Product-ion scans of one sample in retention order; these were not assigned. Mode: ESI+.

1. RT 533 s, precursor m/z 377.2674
128.9582=15%|157.0073=10%
158.9712=7%|177.0078=9%
229.0792=8%|229.1432=8%
259.0951=10%|282.8355=11%
283.8342=8%|303.0754=6%
310.9171=8%|312.9091=4%
313.1436=18%|318.6880=9%
326.9554=11%|328.9128=10%
330.9167=11%|332.9155=7%
342.8978=12%|352.9217=9%
354.9121=8%|356.9218=5%
377.2704=100%

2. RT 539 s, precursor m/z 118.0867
116.9702=12%|117.9616=8%
118.0844=100%|118.1356=11%

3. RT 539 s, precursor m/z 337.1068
81.0705=12%|175.0428=10%
175.0761=9%|215.0683=11%
233.8797=7%|243.0285=8%
247.0993=9%|267.0699=8%
271.7191=9%|279.9762=5%
303.1852=7%|304.1937=6%
305.1986=18%|306.1046=7%
308.1708=11%|308.9016=15%
310.0775=5%|312.9134=11%
313.9297=9%|317.9955=10%
322.1129=7%|326.2019=9%
337.1081=100%

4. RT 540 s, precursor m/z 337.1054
99.9894=13%|165.0625=10%
178.9400=15%|214.9180=12%
221.1176=12%|243.0700=23%
248.9450=10%|248.9935=9%
260.9172=11%|267.1501=14%
272.8914=11%|274.8814=9%
278.9135=11%|281.0919=18%
287.0809=12%|289.8936=10%
292.9343=9%|300.0899=15%
305.2187=12%|306.8469=16%
307.2158=12%|308.9193=10%
309.9121=17%|313.9689=12%
314.9746=12%|315.1077=10%
333.8930=10%|337.1087=100%

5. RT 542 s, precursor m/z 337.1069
90.9746=9%|130.0396=9%
177.0454=10%|208.9666=19%
209.9557=9%|230.9287=20%
231.1372=5%|243.0623=16%
258.0381=7%|281.0799=8%
287.0498=15%|290.8925=7%
293.9581=5%|306.1045=9%
312.9206=16%|317.0856=9%
323.1994=8%|332.2704=10%
337.1035=100%

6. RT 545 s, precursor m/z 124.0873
84.9589=5%|100.0183=7%
116.9735=12%|119.9566=7%
124.0882=100%

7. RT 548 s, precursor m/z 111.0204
83.9990=15%|87.0046=19%
88.0054=34%|89.0026=16%
90.0102=18%|97.0104=100%
97.0293=86%|98.0071=10%
100.0100=14%|105.0131=12%
106.0171=52%|107.0144=29%
109.0201=13%

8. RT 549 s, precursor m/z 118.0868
76.9333=13%|118.0860=100%

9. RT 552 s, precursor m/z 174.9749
114.9722=11%|133.9321=5%
133.9637=6%|135.9214=7%
146.9614=7%|156.9581=8%
157.0828=11%|162.9949=19%
169.9514=14%|169.9916=8%
170.0441=11%|173.0320=9%
174.9736=100%

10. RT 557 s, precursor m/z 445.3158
81.0700=3%|95.0810=4%
130.1613=3%|172.9545=3%
183.1735=3%|187.0977=6%
188.9375=3%|201.1693=3%
233.1717=3%|236.9428=4%
241.1655=4%|241.2173=100%
242.2229=11%|243.1982=3%
243.2336=3%|245.1367=14%
274.8912=3%|317.0074=3%
331.2134=7%|365.8862=3%
374.8088=4%|386.8846=3%
394.9363=4%|415.9732=3%
417.9972=3%|419.8763=3%
423.8094=3%|427.3002=16%

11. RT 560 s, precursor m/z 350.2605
119.0046=4%|130.9992=8%
137.1299=4%|167.0231=4%
188.9966=4%|191.1250=5%
194.9563=5%|198.0497=5%
203.1386=6%|212.1124=5%
223.0490=18%|231.1505=6%
238.9818=5%|239.2422=26%
243.0431=4%|257.1666=5%
281.9559=5%|291.9001=5%
300.0907=9%|313.2072=9%
313.2699=16%|314.2126=5%
317.2012=4%|331.2167=18%
335.3084=6%|336.1920=5%
348.1437=7%|350.2568=100%

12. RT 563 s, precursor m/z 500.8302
196.0738=2%|202.0940=2%
245.1094=2%|269.8780=2%
273.1478=2%|276.1402=2%
296.1796=2%|302.6975=4%
317.2047=2%|322.1954=2%
337.2195=2%|345.2400=3%
350.7327=2%|356.2336=2%
373.7468=3%|386.7328=2%
396.7644=3%|400.7378=2%
401.7828=3%|414.7832=2%
430.2884=4%|431.4978=2%
485.0099=2%|486.8307=2%
487.3271=2%|491.7802=2%
497.4432=2%|500.8308=100%

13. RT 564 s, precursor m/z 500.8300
118.8734=2%|149.1012=1%
179.1652=1%|180.0483=1%
229.0865=1%|231.0706=2%
261.0516=2%|302.6853=2%
308.9097=2%|309.1947=1%
322.1985=3%|346.2357=2%
356.2262=1%|364.8698=1%
364.9797=1%|373.7517=3%
393.0141=2%|402.2843=2%
404.3615=1%|422.8232=1%
430.7989=2%|444.7948=2%
448.7859=1%|486.2891=2%
486.8366=3%|487.3423=1%
491.8401=1%|500.8303=100%

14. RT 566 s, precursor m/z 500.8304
177.0504=11%|239.9342=8%
240.8932=12%|242.9987=10%
262.1674=9%|299.0949=11%
301.8986=10%|321.0890=9%
321.8698=8%|322.8347=10%
322.8708=9%|337.8567=9%
343.8148=10%|365.3552=9%
368.8570=9%|372.8673=10%
380.6999=11%|418.8260=10%
474.1005=8%|478.3264=10%
482.7771=9%|483.4700=11%
486.8341=14%|487.3482=9%
487.8069=12%|492.8550=8%
494.6892=9%|500.8290=100%

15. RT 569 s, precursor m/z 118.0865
95.9595=10%|118.0869=100%

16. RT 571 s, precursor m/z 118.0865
106.0162=11%|118.0872=100%

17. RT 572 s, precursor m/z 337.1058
100.0753=10%|140.9948=8%
157.0027=5%|159.0091=7%
181.0546=9%|185.0132=6%
185.0514=10%|189.0132=5%
212.1439=9%|220.0227=9%
228.9255=6%|229.0869=17%
230.0907=9%|239.0583=23%
259.0982=11%|260.1010=10%
276.9052=11%|286.8931=6%
289.1483=10%|295.2991=7%
296.0798=12%|298.2297=16%
308.9115=8%|325.8674=5%
326.9133=8%|335.1834=7%
335.2212=24%|337.1057=100%

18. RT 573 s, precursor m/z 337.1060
132.9875=9%|140.9848=9%
161.0264=8%|166.0020=8%
174.9963=6%|181.0560=10%
195.0005=6%|203.0302=9%
213.0060=12%|214.8764=6%
223.0581=5%|234.0313=9%
250.1257=7%|266.0795=6%
270.9222=8%|281.0598=8%
282.9170=9%|285.1157=6%
294.9930=7%|298.9055=10%
309.9037=8%|312.8390=7%
318.2719=10%|319.1684=6%
319.2340=10%|323.1919=11%
329.0341=8%|337.1010=100%

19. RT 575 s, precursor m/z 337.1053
111.0876=6%|161.9651=4%
186.8882=6%|195.0814=8%
209.0163=6%|216.0886=6%
236.2125=5%|256.8926=13%
268.1382=8%|271.8471=7%
274.9699=6%|277.2563=9%
291.9016=8%|292.1475=6%
296.9859=9%|297.1698=9%
297.8798=8%|304.0473=6%
312.8741=10%|317.8804=4%
335.1774=10%|335.2082=11%
337.1060=100%

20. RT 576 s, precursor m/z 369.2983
132.8265=8%|161.1342=6%
178.0853=4%|224.8821=9%
226.9529=7%|257.0434=6%
259.1019=12%|268.9121=10%
270.8717=6%|270.9248=5%
273.9282=7%|283.1432=6%
286.9181=6%|288.8442=7%
298.8816=5%|301.7986=6%
315.8573=7%|322.8765=7%
323.9836=6%|335.0946=6%
335.1622=8%|338.9091=7%
346.0277=11%|347.0297=10%
349.1160=7%|349.8829=4%
369.2975=100%

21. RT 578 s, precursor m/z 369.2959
116.9861=10%|155.0861=12%
177.0941=10%|179.0956=13%
221.0355=10%|247.9316=10%
289.8705=12%|296.1209=15%
296.6979=13%|299.9132=10%
311.0623=10%|314.0103=18%
315.0383=16%|320.7025=11%
326.0178=15%|326.3891=11%
331.6852=14%|331.8573=14%
338.8712=11%|343.8731=16%
345.8983=10%|355.3770=15%
358.3436=21%|362.0971=11%
365.2809=13%|366.0519=13%
367.0067=9%|369.2994=100%

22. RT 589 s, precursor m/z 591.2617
97.0976=3%|253.1360=3%
306.9384=2%|337.1299=4%
371.3445=3%|428.2009=3%
432.2701=4%|455.3481=3%
459.2183=7%|460.2612=3%
472.2131=3%|473.2306=6%
474.1897=3%|474.2480=5%
475.2528=3%|476.2686=3%
485.2309=4%|487.2597=14%
488.2594=7%|491.1746=3%
521.1514=3%|531.1486=3%
531.2445=5%|532.2490=6%
539.7757=3%|575.5020=3%
589.2621=3%|591.2616=100%

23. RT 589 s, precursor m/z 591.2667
163.1629=3%|304.0663=3%
349.1334=4%|403.2015=3%
427.8312=3%|444.2308=5%
446.2433=4%|448.2594=3%
459.2093=9%|459.2503=4%
460.2346=3%|461.2308=3%
472.2225=10%|473.2411=3%
474.2475=4%|476.1535=4%
487.2505=14%|487.8170=3%
488.2515=8%|517.2287=4%
524.0463=3%|527.3918=3%
531.2346=12%|532.2501=8%
533.2540=3%|536.3452=3%
588.3699=3%|591.2595=100%

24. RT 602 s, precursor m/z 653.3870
107.0477=1%|158.9908=1%
169.0509=1%|169.0934=1%
187.0894=2%|227.0901=3%
241.2192=5%|242.2199=1%
245.1404=1%|267.1187=2%
331.2162=1%|345.2438=1%
360.0160=1%|362.8641=1%
409.2531=3%|413.1323=1%
413.1803=12%|414.1796=2%
415.1791=1%|429.1577=1%
449.2886=3%|453.1197=1%
453.2074=2%|491.1371=1%
534.4420=1%|615.4150=1%
628.5204=1%|653.3864=100%

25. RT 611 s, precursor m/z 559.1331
120.0924=3%|140.8977=4%
219.0388=4%|225.0378=5%
238.8638=4%|300.0990=4%
302.0717=4%|317.3891=3%
337.1031=4%|373.1178=5%
373.4128=4%|386.8217=4%
408.9799=7%|412.8172=4%
427.3694=4%|428.1315=4%
453.0719=5%|454.2733=4%
474.8337=4%|487.3044=4%
490.8811=4%|496.7318=6%
499.7252=4%|515.2016=4%
518.9915=3%|519.8994=5%
523.8121=3%|559.1348=100%

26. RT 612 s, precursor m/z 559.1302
139.9157=28%|162.9063=33%
191.1408=38%|215.0203=31%
220.0476=33%|223.0642=26%
229.0795=26%|243.9704=24%
266.0259=41%|270.9775=41%
271.8684=38%|272.1138=36%
298.3525=59%|301.0547=24%
302.0207=34%|330.3915=60%
333.8564=33%|335.9687=33%
358.0829=57%|373.1070=79%
374.1042=48%|378.2314=100%
429.1937=41%|433.9320=28%
457.1544=45%|464.7653=28%
512.8571=76%|544.7771=33%

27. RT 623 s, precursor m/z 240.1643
81.0673=25%|83.0824=14%
85.1022=5%|100.1204=7%
109.1035=11%|112.9920=10%
119.0011=6%|120.0062=6%
131.0029=41%|148.9297=5%
149.0118=100%|166.8468=6%
167.0248=55%|168.0314=4%
185.0319=6%|189.0572=7%
190.0441=5%|197.1431=5%
198.0980=4%|199.2134=7%
208.1525=17%|217.1474=61%
217.2613=7%|219.8595=6%
225.0880=8%|226.1519=88%
228.7970=7%|233.9456=6%

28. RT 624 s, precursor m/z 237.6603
78.8810=7%|94.0370=9%
95.0786=7%|130.9995=31%
148.9913=8%|149.0122=29%
154.9647=6%|166.9870=6%
172.0312=10%|208.1440=15%
217.1476=100%|220.9390=5%
226.1519=82%|228.1745=3%
234.7849=4%|236.1367=7%

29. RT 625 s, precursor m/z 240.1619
81.0709=12%|83.0870=17%
96.0881=10%|100.9965=8%
112.9932=7%|119.0011=9%
131.0018=49%|132.0053=7%
142.1624=7%|149.0127=82%
150.0223=10%|167.0281=27%
174.8961=7%|187.0421=10%
193.0352=9%|193.0911=8%
193.1147=13%|211.9343=12%
217.1460=29%|218.0376=12%
219.0280=11%|222.7504=11%
226.1540=100%|227.1585=11%
233.9376=7%|238.1648=13%

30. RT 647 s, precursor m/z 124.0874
83.0560=2%|124.0873=100%

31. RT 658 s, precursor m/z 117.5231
94.9410=100%|112.9574=89%

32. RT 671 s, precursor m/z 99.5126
82.0675=23%|88.0249=12%
89.9470=25%|97.0070=100%
97.0290=22%|98.0092=16%

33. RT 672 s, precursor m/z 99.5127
88.0007=30%|97.0118=100%
98.0111=56%

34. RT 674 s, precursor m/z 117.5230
76.9331=100%

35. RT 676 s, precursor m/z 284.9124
90.9751=32%|116.9741=24%
201.8697=23%|208.8899=26%
212.8783=23%|215.8997=35%
227.8798=41%|228.8982=43%
233.9017=61%|235.9043=26%
242.0017=42%|243.8674=30%
243.8876=46%|244.1524=22%
251.9093=20%|252.9572=30%
256.8922=58%|258.8984=26%
259.9048=24%|261.8939=68%
261.9314=28%|263.8967=55%
264.8984=22%|270.2033=34%
279.9058=100%|280.9086=30%
281.8978=54%|282.9765=43%

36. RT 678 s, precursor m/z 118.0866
76.9342=4%|118.0874=100%

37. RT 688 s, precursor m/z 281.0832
83.0873=81%|95.0821=50%
168.0822=44%|169.1205=54%
212.2363=33%|217.8748=33%
224.9386=40%|228.9343=38%
229.9216=35%|233.9375=100%
235.8642=52%|238.8752=46%
240.8858=38%|246.9069=48%
251.9519=38%|257.9707=33%
258.8840=23%|264.9560=40%

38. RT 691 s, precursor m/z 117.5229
92.9526=42%|93.9481=87%
104.0207=100%|115.9634=77%
116.0202=87%

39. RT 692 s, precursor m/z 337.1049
121.1068=15%|133.0996=8%
139.1498=12%|154.9869=8%
156.1331=13%|170.1904=12%
218.9502=5%|233.9091=9%
292.8311=8%|295.1098=17%
303.3202=14%|309.8717=8%
309.8979=9%|310.8414=9%
318.9664=16%|328.3713=11%
335.1399=11%|335.2126=9%
337.1067=100%

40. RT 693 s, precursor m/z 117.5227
116.9728=100%|117.9602=40%

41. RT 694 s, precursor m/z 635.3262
403.9174=2%|404.2014=2%
432.1970=3%|432.2355=2%
433.1996=3%|433.2391=3%
434.2469=2%|447.2201=8%
448.2196=4%|460.2229=3%
461.2311=3%|462.2476=3%
463.2402=2%|473.2419=3%
475.2552=2%|489.2324=2%
501.2246=2%|505.2621=2%
519.2321=2%|533.2597=4%
535.2592=4%|561.2870=22%
562.2880=7%|563.3002=5%
564.3138=4%|589.2758=3%
607.3221=2%|635.3244=100%

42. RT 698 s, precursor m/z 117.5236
106.5162=57%|109.6673=100%

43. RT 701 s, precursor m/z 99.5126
92.9460=20%|97.0094=100%

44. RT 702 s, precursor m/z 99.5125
82.0582=17%|88.0024=64%
96.7602=26%|97.0091=100%
97.5104=26%|99.5119=98%

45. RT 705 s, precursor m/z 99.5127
88.0083=41%|92.9483=18%
97.0097=100%|98.0099=40%

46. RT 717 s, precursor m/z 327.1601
153.0769=9%|158.9626=17%
173.0585=7%|185.0590=8%
187.0432=10%|227.0732=15%
234.9085=9%|235.8973=17%
236.0798=8%|238.8818=26%
239.0706=41%|243.8837=26%
253.0877=15%|256.8864=8%
258.8812=9%|261.8968=32%
262.8965=8%|263.8889=23%
271.0932=40%|279.9062=35%
284.9075=13%|285.2410=12%
288.9074=15%|292.1599=11%
297.1192=25%|303.9419=10%
315.1957=11%|327.1631=100%

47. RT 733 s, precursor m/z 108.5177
98.0142=100%

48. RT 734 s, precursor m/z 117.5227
116.9709=100%|117.0221=21%
117.0675=29%|117.9622=61%

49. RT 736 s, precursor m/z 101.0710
98.0084=6%|101.0707=100%

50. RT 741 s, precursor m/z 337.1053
151.1536=12%|161.1105=5%
175.0122=5%|193.1288=9%
203.0530=10%|214.8740=7%
228.0855=7%|242.8574=9%
288.8822=5%|300.7898=7%
312.8713=10%|330.8890=7%
333.8767=8%|335.1056=9%
337.1079=100%

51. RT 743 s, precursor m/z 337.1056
105.0655=14%|135.1135=9%
162.9116=16%|166.8816=12%
230.8722=10%|244.8432=12%
252.8491=19%|254.8969=7%
260.8989=11%|275.1586=7%
276.8714=10%|306.1689=15%
335.1354=8%|337.1098=100%

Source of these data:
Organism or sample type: Citrus sinensis
Instrument: maXis 4G
Preparation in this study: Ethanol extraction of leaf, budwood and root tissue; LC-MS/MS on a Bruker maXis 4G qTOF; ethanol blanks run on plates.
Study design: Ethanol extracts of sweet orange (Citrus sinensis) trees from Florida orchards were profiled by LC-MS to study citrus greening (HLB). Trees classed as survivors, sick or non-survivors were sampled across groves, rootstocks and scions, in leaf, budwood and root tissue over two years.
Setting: orchard grove
Strain: Hamlin scion
Extract: ethanol
Genotype: rootstock Swingle
Disease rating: 1
Material: Budwood
Project: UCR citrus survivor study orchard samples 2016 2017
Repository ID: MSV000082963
